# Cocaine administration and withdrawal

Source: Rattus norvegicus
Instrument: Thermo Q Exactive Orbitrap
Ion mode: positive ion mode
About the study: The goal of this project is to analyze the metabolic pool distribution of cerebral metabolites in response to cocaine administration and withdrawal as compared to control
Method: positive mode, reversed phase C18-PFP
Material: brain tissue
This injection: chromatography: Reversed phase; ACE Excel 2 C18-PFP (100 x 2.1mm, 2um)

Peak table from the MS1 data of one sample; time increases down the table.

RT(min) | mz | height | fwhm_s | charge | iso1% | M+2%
4.18 | 947.0 | 6.2e4 | 5 | - | - | -
4.18 | 687.4 | 6.2e4 | 2 | - | - | -
4.18 | 889.9 | 3.3e4 | 8 | 1 | 82 | -
4.19 | 943.3 | 7.7e4 | 2 | 1 | 65 | -
4.19 | 827.9 | 5.1e4 | 3 | 1 | 60 | -
4.19 | 797.2 | 4.6e4 | 1 | - | - | -
4.19 | 996.3 | 4.3e4 | 3 | - | - | -
4.19 | 949.0 | 4.0e4 | 10 | - | - | -
4.19 | 924.2 | 3.6e4 | 2 | - | - | -
4.20 | 941.6 | 8.3e4 | 3 | - | - | -
4.20 | 823.8 | 6.9e4 | 3 | 1 | 73 | -
4.20 | 882.7 | 6.4e4 | 3 | 1 | 76 | -
4.20 | 818.8 | 5.0e4 | 2 | - | - | -
4.20 | 858.4 | 4.9e4 | 3 | - | - | -
4.20 | 462.0 | 4.7e4 | 2 | - | - | -
4.20 | 480.7 | 4.7e4 | 2 | - | - | -
4.20 | 800.4 | 3.9e4 | 3 | 1 | 76 | -
4.20 | 789.8 | 3.7e4 | 4 | - | - | -
4.20 | 847.5 | 3.7e4 | 5 | - | - | -
4.20 | 892.3 | 3.4e4 | 6 | - | - | -
4.21 | 927.9 | 1.5e5 | 3 | 1 | 56 | 14
4.21 | 709.4 | 7.5e4 | 2 | - | - | -
4.21 | 846.9 | 7.4e4 | 4 | 1 | 55 | -
4.21 | 286.2 | 7.0e4 | 3 | - | - | -
4.21 | 852.2 | 4.9e4 | 3 | 1 | 76 | -
4.21 | 875.6 | 4.5e4 | 3 | 1 | 64 | -
4.21 | 796.1 | 4.2e4 | 3 | - | - | -
4.21 | 822.4 | 3.8e4 | 3 | - | - | -
4.21 | 972.4 | 3.5e4 | 4 | - | - | -
4.21 | 467.6 | 3.4e4 | 3 | - | - | -
4.21 | 783.5 | 3.3e4 | 5 | - | - | -
4.21 | 950.7 | 1.1e5 | 3 | 1 | 57 | -
4.21 | 961.5 | 8.9e4 | 3 | 1 | 47 | -
4.21 | 869.2 | 7.1e4 | 3 | - | - | -
4.21 | 893.8 | 6.9e4 | 3 | - | - | -
4.21 | 725.0 | 6.5e4 | 3 | - | - | -
4.21 | 937.0 | 6.2e4 | 4 | - | - | -
4.21 | 879.7 | 5.9e4 | 3 | 1 | 51 | -
4.21 | 970.2 | 5.1e4 | 3 | - | - | -
4.21 | 853.6 | 5.0e4 | 4 | - | - | -
